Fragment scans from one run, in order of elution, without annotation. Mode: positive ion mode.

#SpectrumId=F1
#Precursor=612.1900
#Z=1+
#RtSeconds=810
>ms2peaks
	pk 221.0808 6
	pk 281.0945 5
	pk 282.1836 2
	pk 283.0405 3
	pk 355.1383 54
	pk 356.1167 42
	pk 357.0840 91
	pk 371.1422 5
	pk 372.2816 4
	pk 373.1317 8
	pk 417.2838 2
	pk 427.3684 2
	pk 549.7534 2
	pk 552.3482 6
	pk 554.4341 3
	pk 556.2502 3
	pk 567.3120 8
	pk 568.0033 2
	pk 579.1891 10
	pk 593.8266 5
	pk 595.1544 100
	pk 596.1466 2

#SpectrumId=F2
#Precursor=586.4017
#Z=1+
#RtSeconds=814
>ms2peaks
	pk 177.0463 5
	pk 229.1844 3
	pk 273.2720 7
	pk 325.2147 4
	pk 383.2697 3
	pk 411.2432 3
	pk 487.3163 13
	pk 488.2437 4
	pk 495.5520 4
	pk 505.4060 8
	pk 511.4211 5
	pk 512.9293 3
	pk 523.4440 28
	pk 526.2407 6
	pk 528.4027 8
	pk 540.5785 6
	pk 541.5591 18
	pk 550.4736 4
	pk 551.4900 9
	pk 566.5826 3
	pk 568.4489 21
	pk 569.5360 100

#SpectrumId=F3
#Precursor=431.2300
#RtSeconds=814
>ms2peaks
	pk 98.9843 100
	pk 129.0549 1
	pk 138.1806 1
	pk 149.0445 3
	pk 208.9530 34
	pk 210.9500 14
	pk 318.9257 1
	pk 319.1090 12
	pk 320.9194 6
	pk 343.0150 5
	pk 359.0227 2
	pk 361.0262 10
	pk 375.1723 30
	pk 385.3038 1

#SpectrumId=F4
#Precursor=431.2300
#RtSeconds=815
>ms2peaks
	pk 209.0074 2
	pk 211.0366 1
	pk 237.1223 4
	pk 318.9387 18
	pk 320.0946 1
	pk 320.9648 32
	pk 321.9888 2
	pk 341.0626 2
	pk 342.0602 2
	pk 343.1239 10
	pk 344.1560 2
	pk 368.2793 3
	pk 371.2252 2
	pk 375.1784 100
	pk 375.7993 6
	pk 386.2118 2
	pk 413.2673 7
	pk 414.2908 2

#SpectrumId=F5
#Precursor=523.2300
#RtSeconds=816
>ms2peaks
	pk 155.9691 9
	pk 253.2731 6
	pk 409.3472 9
	pk 424.3940 7
	pk 425.1452 14
	pk 441.2324 7
	pk 446.9905 6
	pk 449.1650 6
	pk 459.4633 8
	pk 460.2548 11
	pk 462.8635 23
	pk 465.0804 9
	pk 466.1556 13
	pk 477.4173 15
	pk 482.1801 7
	pk 486.9776 19
	pk 487.6664 8
	pk 488.9085 9
	pk 504.5034 39
	pk 505.3648 100
	pk 506.1176 7
	pk 512.3596 6

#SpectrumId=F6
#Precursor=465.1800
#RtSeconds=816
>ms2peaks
	pk 117.0100 6
	pk 143.8120 1
	pk 147.0211 4
	pk 149.0367 1
	pk 175.0157 5
	pk 179.0471 3
	pk 181.0264 6
	pk 231.0773 4
	pk 255.1703 12
	pk 275.0671 2
	pk 283.1093 2
	pk 286.1602 1
	pk 313.1213 3
	pk 321.0284 7
	pk 331.1308 100
	pk 369.1832 12
	pk 377.0918 41
	pk 387.1934 40
	pk 409.1180 8
	pk 433.1541 75
	pk 447.1720 2
	pk 465.1841 5

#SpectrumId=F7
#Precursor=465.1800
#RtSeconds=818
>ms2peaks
	pk 255.1976 8
	pk 331.2156 5
	pk 377.1259 4
	pk 387.2022 62
	pk 388.2520 3
	pk 391.3882 2
	pk 402.2586 2
	pk 405.3977 3
	pk 407.2285 1
	pk 409.0975 72
	pk 409.8951 3
	pk 419.4282 2
	pk 420.3713 8
	pk 421.1432 1
	pk 422.9167 1
	pk 429.2313 3
	pk 433.1768 100
	pk 434.2657 5
	pk 439.3623 1
	pk 446.4452 5
	pk 447.4164 11
	pk 448.2621 9

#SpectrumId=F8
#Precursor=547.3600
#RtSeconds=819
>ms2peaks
	pk 208.0208 2
	pk 286.2248 2
	pk 355.2760 2
	pk 361.4218 3
	pk 362.3617 6
	pk 403.2545 2
	pk 404.2939 2
	pk 442.3318 7
	pk 459.4661 2
	pk 460.2375 7
	pk 484.4527 2
	pk 487.4328 2
	pk 489.1779 2
	pk 502.1777 17
	pk 503.2610 2
	pk 505.6083 2
	pk 508.7953 3
	pk 515.2803 3
	pk 529.3044 27
	pk 530.3411 100
	pk 531.2899 3
	pk 538.5335 12

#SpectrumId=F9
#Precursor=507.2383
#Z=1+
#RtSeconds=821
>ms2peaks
	pk 194.9660 24
	pk 265.2332 5
	pk 273.2357 9
	pk 274.2399 5
	pk 417.2151 4
	pk 419.3843 9
	pk 420.3401 17
	pk 425.3901 7
	pk 444.2591 9
	pk 446.4956 6
	pk 447.5048 7
	pk 449.3453 16
	pk 451.1471 9
	pk 461.4755 16
	pk 462.4553 11
	pk 471.5140 4
	pk 477.5217 4
	pk 488.6596 24
	pk 489.4168 39
	pk 490.3644 100
	pk 491.5303 6
	pk 499.1671 8

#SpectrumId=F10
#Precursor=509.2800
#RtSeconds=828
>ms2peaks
	pk 195.0341 5
	pk 279.2029 3
	pk 327.2231 5
	pk 351.2692 3
	pk 373.1538 3
	pk 383.1128 4
	pk 412.2535 4
	pk 415.1675 3
	pk 422.4127 3
	pk 431.2459 3
	pk 446.3407 5
	pk 449.2220 5
	pk 450.0645 7
	pk 453.2030 100
	pk 454.2705 32
	pk 463.3614 5
	pk 464.3204 12
	pk 465.1941 5
	pk 491.2931 19
	pk 492.3208 11
	pk 500.8842 5
	pk 501.4920 5

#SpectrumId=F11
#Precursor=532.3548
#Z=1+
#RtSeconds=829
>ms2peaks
	pk 319.1098 5
	pk 375.1726 100
	pk 431.2351 78
	pk 487.2974 28
	pk 532.3557 5

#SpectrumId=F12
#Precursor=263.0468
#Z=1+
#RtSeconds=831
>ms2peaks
	pk 118.1071 4
	pk 119.1444 4
	pk 123.1147 3
	pk 135.0487 3
	pk 149.1471 3
	pk 151.1590 4
	pk 165.1765 8
	pk 171.1562 4
	pk 179.1657 3
	pk 189.2350 8
	pk 200.0817 3
	pk 202.2072 2
	pk 203.2015 19
	pk 205.1950 7
	pk 207.2098 13
	pk 221.1295 9
	pk 223.2841 3
	pk 231.0226 3
	pk 235.1604 8
	pk 244.2594 5
	pk 245.1829 100
	pk 246.1796 17

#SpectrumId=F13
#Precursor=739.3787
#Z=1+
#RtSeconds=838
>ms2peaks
	pk 253.1209 65
	pk 312.1142 19
	pk 351.2985 24
	pk 415.3573 25
	pk 459.1877 24
	pk 536.5179 20
	pk 545.5018 57
	pk 554.6285 100
	pk 569.0551 20
	pk 632.5309 36
	pk 641.6177 81
	pk 649.1439 24
	pk 659.2351 28
	pk 677.7253 60
	pk 679.5046 35
	pk 683.4196 59
	pk 691.4454 32
	pk 694.4855 21
	pk 696.5393 34
	pk 703.2169 21
	pk 721.4200 87
	pk 722.2742 35

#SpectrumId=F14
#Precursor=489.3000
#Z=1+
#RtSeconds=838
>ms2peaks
	pk 116.9654 1
	pk 160.0471 1
	pk 176.9663 1
	pk 316.9355 1
	pk 319.1075 5
	pk 320.1126 16
	pk 321.1157 13
	pk 321.1636 1
	pk 368.2881 1
	pk 375.1719 11
	pk 376.1756 57
	pk 377.1787 100
	pk 400.9890 2
	pk 409.3329 1
	pk 432.1742 1
	pk 432.2388 4
	pk 433.2418 13

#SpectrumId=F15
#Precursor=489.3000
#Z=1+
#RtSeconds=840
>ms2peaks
	pk 375.1674 1
	pk 376.2245 7
	pk 377.1946 11
	pk 431.2509 3
	pk 432.2695 31
	pk 433.2338 100
	pk 433.8380 6

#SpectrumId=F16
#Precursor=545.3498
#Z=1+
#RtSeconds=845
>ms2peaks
	pk 184.0385 100
	pk 185.1089 14
	pk 300.3337 5
	pk 311.2671 2
	pk 356.7134 4
	pk 429.1554 6
	pk 433.1265 8
	pk 464.3711 2
	pk 471.2434 3
	pk 484.6852 4
	pk 485.5325 2
	pk 487.2135 7
	pk 488.3784 3
	pk 489.3889 5
	pk 526.5245 22
	pk 527.4329 36
	pk 529.5300 9

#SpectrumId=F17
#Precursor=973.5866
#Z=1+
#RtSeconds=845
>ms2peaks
	pk 263.0356 2
	pk 319.0538 9
	pk 375.1272 55
	pk 376.1444 1
	pk 431.1804 42
	pk 487.2779 100
	pk 488.3238 2

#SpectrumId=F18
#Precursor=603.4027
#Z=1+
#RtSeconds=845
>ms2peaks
	pk 116.0080 14
	pk 116.1067 20
	pk 164.8832 15
	pk 173.1209 12
	pk 175.9015 15
	pk 377.1671 15
	pk 431.2177 16
	pk 432.2300 19
	pk 488.2835 15
	pk 491.1138 41
	pk 505.1582 18
	pk 532.3394 15
	pk 547.1762 100
	pk 561.2289 80

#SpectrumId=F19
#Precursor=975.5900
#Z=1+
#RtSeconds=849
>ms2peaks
	pk 263.0587 4
	pk 263.9830 3
	pk 265.0282 1
	pk 319.1151 6
	pk 320.0464 7
	pk 321.0671 2
	pk 375.0897 37
	pk 376.1100 41
	pk 377.1149 14
	pk 378.1053 1
	pk 431.1866 34
	pk 432.2323 43
	pk 433.2183 22
	pk 487.2687 52
	pk 488.3148 100
	pk 489.2661 49
	pk 490.3976 1
	pk 919.3779 5
	pk 957.5938 3

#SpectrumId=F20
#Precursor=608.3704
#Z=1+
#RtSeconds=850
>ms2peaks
	pk 267.3041 43
	pk 279.0353 12
	pk 398.2162 11
	pk 471.4550 16
	pk 472.3105 24
	pk 478.4100 11
	pk 488.2740 10
	pk 505.0463 15
	pk 510.3974 22
	pk 528.5659 10
	pk 534.2647 25
	pk 545.4818 13
	pk 547.9728 15
	pk 549.2534 69
	pk 551.1860 10
	pk 552.2750 8
	pk 553.2130 33
	pk 563.3872 9
	pk 567.3369 20
	pk 590.3763 100
	pk 591.4379 43
	pk 600.0579 10

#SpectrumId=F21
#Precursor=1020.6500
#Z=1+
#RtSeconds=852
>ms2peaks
	pk 518.2997 39
	pk 531.4548 20
	pk 532.2639 17
	pk 533.3036 70
	pk 534.3997 30
	pk 554.2974 16
	pk 666.4636 24
	pk 738.4683 16
	pk 774.1979 16
	pk 777.3491 41
	pk 785.2147 46
	pk 872.1571 31
	pk 933.3259 32
	pk 934.6569 17
	pk 945.9833 22
	pk 961.4092 22
	pk 963.2427 24
	pk 964.8533 100
	pk 975.6534 17
	pk 976.7162 16
	pk 985.0659 56
	pk 1003.4408 22

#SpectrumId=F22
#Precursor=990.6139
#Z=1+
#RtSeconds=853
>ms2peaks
	pk 335.2746 32
	pk 375.3620 55
	pk 376.2355 27
	pk 381.1973 29
	pk 391.2000 82
	pk 416.3298 33
	pk 446.5003 45
	pk 447.3145 42
	pk 503.3665 100
	pk 549.2895 24
	pk 661.4169 33
	pk 677.2936 24
	pk 690.3729 34
	pk 719.3483 31
	pk 727.9197 34
	pk 852.5212 23
	pk 870.5208 39
	pk 872.7749 39
	pk 889.5406 29
	pk 943.1595 43
	pk 948.9824 48
	pk 972.5974 49

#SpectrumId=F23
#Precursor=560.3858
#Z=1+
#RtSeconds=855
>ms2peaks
	pk 184.1333 30
	pk 253.1888 8
	pk 325.1727 4
	pk 326.3589 5
	pk 342.2574 5
	pk 431.1874 16
	pk 437.2729 5
	pk 472.5467 4
	pk 483.3966 5
	pk 487.4148 100
	pk 488.4015 14
	pk 497.4245 8
	pk 501.2642 11
	pk 502.5151 7
	pk 504.3626 5
	pk 515.3618 17
	pk 518.6271 5
	pk 519.3741 13
	pk 526.3632 5
	pk 532.2202 7
	pk 542.4601 30
	pk 543.3371 51

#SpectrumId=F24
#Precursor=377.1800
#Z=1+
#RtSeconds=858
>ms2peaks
	pk 91.0546 2
	pk 117.0103 6
	pk 117.0709 2
	pk 119.0860 2
	pk 126.9770 1
	pk 135.0806 12
	pk 147.0211 3
	pk 165.0321 1
	pk 175.0153 1
	pk 240.2692 4
	pk 242.2819 1
	pk 263.0468 24
	pk 264.0503 72
	pk 265.0526 83
	pk 319.1082 3
	pk 320.1132 44
	pk 321.0294 3
	pk 321.1156 100
	pk 377.1799 31

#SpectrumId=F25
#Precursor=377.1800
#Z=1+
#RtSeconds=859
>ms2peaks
	pk 240.2686 1
	pk 247.0417 2
	pk 264.0493 2
	pk 265.1702 4
	pk 313.9201 1
	pk 317.3308 2
	pk 318.2883 1
	pk 319.2484 5
	pk 320.1327 43
	pk 321.1181 100
	pk 321.8616 4
	pk 332.1427 3
	pk 333.2207 1
	pk 335.1140 1
	pk 342.1635 1
	pk 359.1495 10
	pk 360.1808 2

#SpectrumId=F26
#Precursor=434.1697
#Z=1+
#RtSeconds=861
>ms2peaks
	pk 98.9843 55
	pk 117.0105 32
	pk 149.0447 39
	pk 223.0643 100
	pk 236.2019 15
	pk 244.9958 21
	pk 281.0524 32
	pk 284.6891 13
	pk 299.0632 38
	pk 333.1383 25
	pk 375.1563 28
	pk 377.0933 43
	pk 378.0912 28
	pk 390.1262 15

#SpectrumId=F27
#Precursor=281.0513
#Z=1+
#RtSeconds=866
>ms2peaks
	pk 221.1403 1
	pk 265.0201 13
	pk 266.9995 3
	pk 281.0516 100

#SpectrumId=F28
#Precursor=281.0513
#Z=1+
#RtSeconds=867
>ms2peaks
	pk 105.1087 6
	pk 137.0883 3
	pk 139.0882 3
	pk 151.0818 5
	pk 165.1283 4
	pk 169.1458 3
	pk 179.1665 8
	pk 193.2184 4
	pk 197.1039 3
	pk 199.1422 5
	pk 207.2034 7
	pk 221.1754 12
	pk 223.1123 8
	pk 235.2192 15
	pk 239.1666 5
	pk 240.0637 3
	pk 245.2076 34
	pk 253.2325 6
	pk 262.2444 7
	pk 263.1951 100
	pk 264.3028 5
	pk 281.0484 10

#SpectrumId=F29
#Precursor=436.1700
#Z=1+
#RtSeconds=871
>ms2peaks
	pk 297.1744 4
	pk 298.2160 3
	pk 299.0542 15
	pk 373.1260 8
	pk 389.0843 2
	pk 390.3628 17
	pk 391.1376 100
	pk 392.1296 1
	pk 418.4466 3
	pk 428.0702 1

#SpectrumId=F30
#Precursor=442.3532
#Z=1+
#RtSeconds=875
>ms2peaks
	pk 97.1335 6
	pk 109.0861 7
	pk 123.0747 6
	pk 125.1185 7
	pk 137.1384 9
	pk 139.1700 5
	pk 144.9904 46
	pk 151.0699 8
	pk 165.1369 7
	pk 179.1904 5
	pk 221.1648 28
	pk 239.1898 100
	pk 245.1929 30
	pk 263.3076 20
	pk 271.2157 25
	pk 281.2168 6
	pk 365.3815 12
	pk 379.3017 10
	pk 383.2985 76
	pk 397.3054 75
	pk 424.2652 25
	pk 425.3875 10

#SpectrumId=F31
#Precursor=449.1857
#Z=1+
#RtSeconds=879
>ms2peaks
	pk 95.0856 7
	pk 97.0053 7
	pk 98.9844 15
	pk 117.0101 100
	pk 118.0135 24
	pk 136.9999 58
	pk 147.0206 45
	pk 148.0242 17
	pk 149.0360 10
	pk 155.0104 97
	pk 156.0137 8
	pk 165.0312 27
	pk 179.0465 10
	pk 193.0259 37
	pk 211.0365 31
	pk 213.0074 12
	pk 243.0181 63
	pk 244.0219 26
	pk 313.2735 28
	pk 314.2773 38
	pk 362.0983 8
	pk 418.1620 12

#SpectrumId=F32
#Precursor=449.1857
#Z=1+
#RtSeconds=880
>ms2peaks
	pk 117.0677 1
	pk 146.9875 9
	pk 147.9493 3
	pk 154.9872 3
	pk 165.0715 1
	pk 192.9933 2
	pk 211.0308 2
	pk 242.9873 100
	pk 243.9922 48
	pk 313.2454 30
	pk 314.2686 26
	pk 331.2453 1
	pk 362.1469 3
	pk 387.1999 2
	pk 394.0903 2
	pk 404.2019 2
	pk 405.2256 12
	pk 417.1347 3
	pk 418.1922 34
	pk 420.1948 1
	pk 432.2948 5
	pk 433.2335 3

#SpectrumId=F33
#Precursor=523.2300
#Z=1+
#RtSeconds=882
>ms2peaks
	pk 94.9038 1
	pk 102.0550 2
	pk 104.1073 5
	pk 105.1110 2
	pk 125.0002 4
	pk 152.0595 1
	pk 184.0733 100
	pk 185.0769 39
	pk 186.0777 29
	pk 187.0806 4
	pk 193.0754 1
	pk 194.2404 2
	pk 248.9474 2
	pk 254.9092 1
	pk 268.8138 2
	pk 316.6867 2
	pk 331.0404 1
	pk 336.9879 1
	pk 465.0552 1

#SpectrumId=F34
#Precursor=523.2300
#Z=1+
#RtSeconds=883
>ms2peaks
	pk 163.9941 5
	pk 183.9914 65
	pk 185.0434 41
	pk 186.0307 29
	pk 187.0583 5
	pk 338.3070 5
	pk 340.2979 7
	pk 449.2909 7
	pk 452.3891 5
	pk 460.5305 7
	pk 463.3432 17
	pk 465.1864 28
	pk 467.2787 5
	pk 477.5146 11
	pk 478.2928 9
	pk 481.2426 100
	pk 486.7328 5
	pk 487.7675 5
	pk 502.3577 5
	pk 504.3332 79
	pk 505.3486 98
	pk 506.3583 14

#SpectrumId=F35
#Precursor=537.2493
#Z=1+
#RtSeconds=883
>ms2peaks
	pk 149.0449 83
	pk 150.0437 15
	pk 167.0553 16
	pk 184.0733 44
	pk 185.0766 7
	pk 221.0847 13
	pk 222.0843 10
	pk 223.0637 14
	pk 281.0512 69
	pk 282.0518 74
	pk 299.0619 89
	pk 300.0622 100
	pk 322.9140 8
	pk 342.0190 10
	pk 344.9767 16
	pk 345.9769 29
	pk 359.0296 12
	pk 360.0285 18
	pk 415.0374 16
	pk 416.0374 69
	pk 419.8519 17
	pk 478.8648 14

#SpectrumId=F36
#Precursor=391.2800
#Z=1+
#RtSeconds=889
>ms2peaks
	pk 113.0957 37
	pk 148.9501 96
	pk 166.9583 20
	pk 167.8224 1
	pk 237.2500 1
	pk 241.2726 1
	pk 261.2047 17
	pk 275.3116 1
	pk 279.1048 100
	pk 279.9193 2
	pk 289.1781 1
	pk 293.1734 1
	pk 303.2743 1
	pk 328.2656 1
	pk 335.1039 4
	pk 346.3368 4
	pk 355.4020 2
	pk 373.3074 10
	pk 374.2183 1

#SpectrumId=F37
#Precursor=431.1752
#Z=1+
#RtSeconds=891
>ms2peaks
	pk 159.0828 4
	pk 208.8749 3
	pk 215.0922 13
	pk 222.9392 3
	pk 237.0378 3
	pk 241.1428 11
	pk 243.0936 5
	pk 271.1569 32
	pk 279.0888 16
	pk 311.2733 4
	pk 318.9536 35
	pk 319.9363 2
	pk 320.8909 36
	pk 321.9674 2
	pk 335.1397 86
	pk 342.9962 8
	pk 353.2011 8
	pk 367.3519 2
	pk 375.1335 100
	pk 375.9576 3
	pk 386.3365 2
	pk 413.3842 4

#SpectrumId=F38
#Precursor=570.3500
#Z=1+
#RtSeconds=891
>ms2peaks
	pk 100.1121 1
	pk 104.1071 54
	pk 105.1103 16
	pk 106.0499 1
	pk 106.1109 2
	pk 124.9999 4
	pk 133.0858 4
	pk 167.9798 3
	pk 177.1116 1
	pk 184.0732 100
	pk 185.0769 34
	pk 185.9904 1
	pk 186.0776 20
	pk 493.2622 1
	pk 509.2041 14
	pk 552.3356 10
	pk 570.3456 13

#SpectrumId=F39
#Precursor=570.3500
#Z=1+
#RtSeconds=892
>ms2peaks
	pk 183.9975 12
	pk 185.0371 7
	pk 186.0938 4
	pk 311.2019 2
	pk 371.2871 1
	pk 385.3391 5
	pk 465.3089 2
	pk 489.4791 1
	pk 507.2991 3
	pk 509.2809 22
	pk 510.2515 1
	pk 512.2717 1
	pk 525.3571 6
	pk 550.4596 3
	pk 552.3276 100
	pk 553.4158 32

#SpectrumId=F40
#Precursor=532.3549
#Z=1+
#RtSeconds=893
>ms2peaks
	pk 319.1100 4
	pk 375.1725 100
	pk 431.2350 77
	pk 487.2973 27
	pk 532.3539 5

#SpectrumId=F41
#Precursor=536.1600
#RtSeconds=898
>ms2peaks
	pk 100.1126 1
	pk 147.0657 4
	pk 149.0450 61
	pk 167.0555 14
	pk 184.0734 22
	pk 221.0843 13
	pk 223.0635 9
	pk 225.0429 5
	pk 239.0947 6
	pk 281.0515 72
	pk 283.0306 2
	pk 299.0622 100
	pk 326.9666 6
	pk 341.0182 10
	pk 344.9766 30
	pk 355.0699 3
	pk 359.0290 15
	pk 399.0038 1
	pk 415.0371 34
	pk 417.8570 1

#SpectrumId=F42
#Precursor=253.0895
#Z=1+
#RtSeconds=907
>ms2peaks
	pk 113.1119 4
	pk 127.0715 3
	pk 133.0925 5
	pk 141.1146 5
	pk 151.1645 7
	pk 165.1042 5
	pk 169.0501 4
	pk 171.1673 5
	pk 175.1452 2
	pk 177.1363 2
	pk 181.1869 3
	pk 189.1585 4
	pk 193.0345 9
	pk 195.0386 41
	pk 197.2064 9
	pk 207.2271 10
	pk 209.2402 3
	pk 210.9941 45
	pk 211.9940 6
	pk 217.2433 15
	pk 235.1731 100
	pk 236.1782 2

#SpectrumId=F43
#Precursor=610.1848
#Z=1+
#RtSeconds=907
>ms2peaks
	pk 104.1072 3
	pk 124.9996 2
	pk 147.0656 4
	pk 149.0449 44
	pk 167.0551 12
	pk 184.0731 34
	pk 221.0840 55
	pk 225.0422 7
	pk 239.0946 28
	pk 266.9988 18
	pk 268.9775 5
	pk 281.0512 32
	pk 285.0096 100
	pk 299.0617 43
	pk 326.9643 4
	pk 339.0373 3
	pk 344.9758 15
	pk 355.0698 93
	pk 359.0296 3
	pk 400.9845 25
	pk 415.0362 6
	pk 418.9949 16

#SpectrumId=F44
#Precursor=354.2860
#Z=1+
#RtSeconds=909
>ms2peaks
	pk 103.0351 100
	pk 175.0590 73
	pk 266.9525 13
	pk 294.2849 2
	pk 309.1884 6
	pk 313.1814 1
	pk 335.1261 1
	pk 336.3196 14
	pk 337.2377 35
	pk 339.0880 1

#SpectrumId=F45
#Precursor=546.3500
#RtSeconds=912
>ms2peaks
	pk 104.1072 46
	pk 105.1105 15
	pk 121.0649 4
	pk 133.0861 16
	pk 165.0911 6
	pk 167.9805 2
	pk 177.1124 4
	pk 184.0734 100
	pk 185.0772 32
	pk 186.0778 22
	pk 207.9983 3
	pk 209.1168 4
	pk 247.2056 6
	pk 291.2321 11
	pk 403.2336 5
	pk 445.0779 2
	pk 459.2486 7
	pk 485.2035 5
	pk 501.1384 3
	pk 528.3353 12
	pk 529.3700 2
	pk 546.3455 27

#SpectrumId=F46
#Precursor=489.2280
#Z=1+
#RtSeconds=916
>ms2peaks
	pk 199.1549 10
	pk 233.9528 10
	pk 357.3476 12
	pk 363.3369 10
	pk 375.2894 10
	pk 377.2346 13
	pk 396.0551 10
	pk 401.0520 30
	pk 408.2523 9
	pk 425.2060 9
	pk 429.2278 39
	pk 430.1123 13
	pk 431.3102 35
	pk 432.4444 32
	pk 433.2360 100
	pk 443.5240 18
	pk 444.2601 34
	pk 445.3701 9
	pk 453.3827 12
	pk 471.4089 91
	pk 472.3970 21
	pk 481.1016 20

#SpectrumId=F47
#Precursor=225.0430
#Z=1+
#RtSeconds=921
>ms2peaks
	pk 105.1127 2
	pk 109.0839 2
	pk 135.1388 3
	pk 136.9251 7
	pk 141.0032 2
	pk 149.1543 3
	pk 151.0906 9
	pk 155.1068 5
	pk 165.1709 14
	pk 166.0400 3
	pk 169.1499 2
	pk 179.1308 14
	pk 181.0916 3
	pk 183.1204 15
	pk 183.8354 1
	pk 189.1837 15
	pk 193.1137 2
	pk 197.2308 8
	pk 207.1317 85
	pk 208.0045 4
	pk 208.9720 100
	pk 210.8545 3

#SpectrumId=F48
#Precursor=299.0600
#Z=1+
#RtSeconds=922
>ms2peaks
	pk 123.9656 26
	pk 128.0359 24
	pk 133.9184 27
	pk 156.1209 25
	pk 160.8171 23
	pk 170.0045 25
	pk 199.0744 38
	pk 249.0358 32
	pk 268.2621 100
	pk 283.0487 39
	pk 294.8141 60

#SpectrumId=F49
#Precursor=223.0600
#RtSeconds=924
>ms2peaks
	pk 139.0716 1
	pk 163.0557 3
	pk 167.2063 1
	pk 176.9697 16
	pk 177.9859 3
	pk 187.1481 1
	pk 205.1006 17
	pk 206.9709 100
	pk 207.8647 1
	pk 208.9810 4

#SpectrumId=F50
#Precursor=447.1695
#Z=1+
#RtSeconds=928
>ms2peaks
	pk 141.0629 7
	pk 158.9948 4
	pk 176.9755 3
	pk 193.0340 1
	pk 213.1316 2
	pk 215.1186 11
	pk 223.0182 9
	pk 241.0594 4
	pk 243.1411 3
	pk 258.9782 12
	pk 271.1660 18
	pk 279.0629 24
	pk 289.1284 8
	pk 307.2140 2
	pk 333.9712 1
	pk 335.0968 100
	pk 335.8724 2
	pk 387.2817 2
	pk 391.0842 87
	pk 428.3939 2
	pk 429.3116 4
	pk 431.1286 14

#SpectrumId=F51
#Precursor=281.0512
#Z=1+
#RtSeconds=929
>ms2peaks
	pk 105.0466 5
	pk 111.0923 4
	pk 123.0323 7
	pk 137.1416 4
	pk 151.0843 3
	pk 163.1874 2
	pk 169.0877 3
	pk 179.1327 4
	pk 183.0709 3
	pk 189.2054 3
	pk 207.0346 5
	pk 209.1837 2
	pk 211.1387 3
	pk 221.0821 55
	pk 223.2212 4
	pk 225.1919 3
	pk 235.2918 14
	pk 239.1512 4
	pk 245.2098 32
	pk 253.2169 5
	pk 263.2230 100
	pk 264.1960 5

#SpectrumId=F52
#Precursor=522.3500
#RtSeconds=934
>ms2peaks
	pk 104.1071 53
	pk 105.1105 17
	pk 106.1107 2
	pk 184.0733 100
	pk 185.0771 36
	pk 186.0777 25
	pk 258.1084 1
	pk 339.2762 1
	pk 350.9392 1
	pk 461.2017 2
	pk 504.3349 13
	pk 522.3463 39

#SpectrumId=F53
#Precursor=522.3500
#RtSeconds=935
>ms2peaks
	pk 183.9880 28
	pk 185.0010 10
	pk 186.0051 5
	pk 477.0752 1
	pk 502.4942 3
	pk 503.3422 54
	pk 504.3348 100
	pk 505.4541 1

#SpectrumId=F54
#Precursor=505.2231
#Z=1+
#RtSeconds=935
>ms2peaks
	pk 104.1075 41
	pk 125.0003 32
	pk 164.0179 23
	pk 197.8275 26
	pk 268.2149 27
	pk 281.0468 24
	pk 346.3592 27
	pk 376.1775 35
	pk 445.2633 100

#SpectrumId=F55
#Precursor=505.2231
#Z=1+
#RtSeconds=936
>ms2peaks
	pk 221.0275 2
	pk 273.2661 6
	pk 281.0057 2
	pk 282.0848 2
	pk 283.0621 3
	pk 362.3645 5
	pk 363.2860 2
	pk 364.3318 8
	pk 365.2151 2
	pk 385.3249 2
	pk 408.3206 2
	pk 442.3251 4
	pk 444.4305 3
	pk 445.2284 9
	pk 446.1934 6
	pk 449.2363 4
	pk 459.2963 3
	pk 460.1956 4
	pk 485.2737 4
	pk 487.2577 66
	pk 488.3172 100
	pk 489.0468 5

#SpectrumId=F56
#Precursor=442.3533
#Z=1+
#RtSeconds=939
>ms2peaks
	pk 145.0649 3
	pk 221.2275 5
	pk 239.2415 13
	pk 242.2010 8
	pk 245.2538 3
	pk 263.2239 2
	pk 270.1944 9
	pk 271.1230 24
	pk 271.9560 2
	pk 284.3068 2
	pk 315.1815 3
	pk 316.3037 5
	pk 325.3967 2
	pk 351.3174 2
	pk 361.4461 2
	pk 365.3015 3
	pk 379.3036 17
	pk 383.2695 10
	pk 396.4338 3
	pk 397.3193 100
	pk 424.3467 23
	pk 425.3066 10

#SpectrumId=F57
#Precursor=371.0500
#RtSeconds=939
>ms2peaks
	pk 116.9681 14
	pk 118.9838 2
	pk 159.0148 3
	pk 161.0304 1
	pk 192.8974 2
	pk 195.0360 100
	pk 252.9548 1
	pk 268.9500 7
	pk 285.0099 2
	pk 295.0023 1
	pk 310.9970 10
	pk 329.0078 11
	pk 353.0442 4
	pk 355.0710 2
	pk 371.0544 6

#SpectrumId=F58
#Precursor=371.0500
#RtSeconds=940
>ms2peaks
	pk 111.0566 2
	pk 129.0370 14
	pk 147.0103 21
	pk 195.0396 21
	pk 203.1128 3
	pk 241.0962 23
	pk 252.8940 2
	pk 259.0753 74
	pk 268.2521 5
	pk 268.9426 4
	pk 294.9600 10
	pk 308.1617 2
	pk 310.9673 11
	pk 325.2733 6
	pk 326.2322 6
	pk 327.1558 2
	pk 328.9322 100
	pk 330.0365 3
	pk 352.3602 4
	pk 353.1632 27
	pk 355.0081 95
	pk 356.1115 4

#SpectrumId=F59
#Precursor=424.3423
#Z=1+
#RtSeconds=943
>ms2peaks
	pk 157.0546 13
	pk 161.2062 15
	pk 175.1725 14
	pk 179.1377 12
	pk 184.1262 12
	pk 189.2076 18
	pk 193.1934 12
	pk 230.2672 71
	pk 241.1509 14
	pk 245.1741 40
	pk 255.2252 15
	pk 263.3181 32
	pk 281.2025 18
	pk 283.1866 19
	pk 295.1760 17
	pk 309.2324 13
	pk 361.2540 59
	pk 365.3081 37
	pk 378.7723 26
	pk 379.3932 58
	pk 406.3346 100
	pk 407.3983 89

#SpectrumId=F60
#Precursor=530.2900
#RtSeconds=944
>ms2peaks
	pk 203.1176 1
	pk 269.1779 2
	pk 291.1656 4
	pk 335.3071 2
	pk 359.2166 15
	pk 389.2625 100
	pk 405.4504 2
	pk 467.3461 1
	pk 484.3899 2
	pk 485.3802 87
	pk 486.4713 2
	pk 512.3873 4

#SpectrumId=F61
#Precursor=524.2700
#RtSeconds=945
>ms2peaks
	pk 183.9983 1
	pk 339.2403 32
	pk 401.2549 3
	pk 419.3492 8
	pk 443.3823 1
	pk 461.4946 2
	pk 463.2269 96
	pk 464.1791 7
	pk 465.3301 1
	pk 466.3452 2
	pk 479.2693 4
	pk 481.2332 85
	pk 482.2545 5
	pk 505.3170 9
	pk 506.2928 100
	pk 507.2429 7

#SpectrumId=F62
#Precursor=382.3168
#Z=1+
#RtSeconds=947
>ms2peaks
	pk 103.0375 100
	pk 175.0258 74
	pk 248.1856 3
	pk 253.2231 4
	pk 284.2951 4
	pk 294.3340 5
	pk 303.1310 3
	pk 305.2070 4
	pk 307.2138 4
	pk 311.3006 5
	pk 319.2532 11
	pk 321.7014 8
	pk 322.3125 6
	pk 326.2559 3
	pk 327.0714 4
	pk 337.1983 67
	pk 340.2443 5
	pk 346.1638 9
	pk 347.3336 4
	pk 350.2156 5
	pk 364.3768 66
	pk 365.2900 27

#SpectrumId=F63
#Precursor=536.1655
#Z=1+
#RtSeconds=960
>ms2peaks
	pk 100.1126 1
	pk 104.1071 7
	pk 147.0657 4
	pk 149.0450 54
	pk 167.0555 12
	pk 184.0734 23
	pk 221.0844 11
	pk 223.0635 12
	pk 225.0434 4
	pk 239.0955 6
	pk 281.0515 72
	pk 283.0308 2
	pk 297.0805 1
	pk 299.0621 100
	pk 326.9662 4
	pk 341.0179 9
	pk 344.9766 23
	pk 355.0702 2
	pk 359.0292 15
	pk 415.0371 44
	pk 503.1069 2

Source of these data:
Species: Mus musculus
MS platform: LTQ Orbitrap Velos
Run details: material: lung; method: lipidomics LC-MS/MS positive mode, LTQ Orbitrap Velos; time: 4 days
Dataset: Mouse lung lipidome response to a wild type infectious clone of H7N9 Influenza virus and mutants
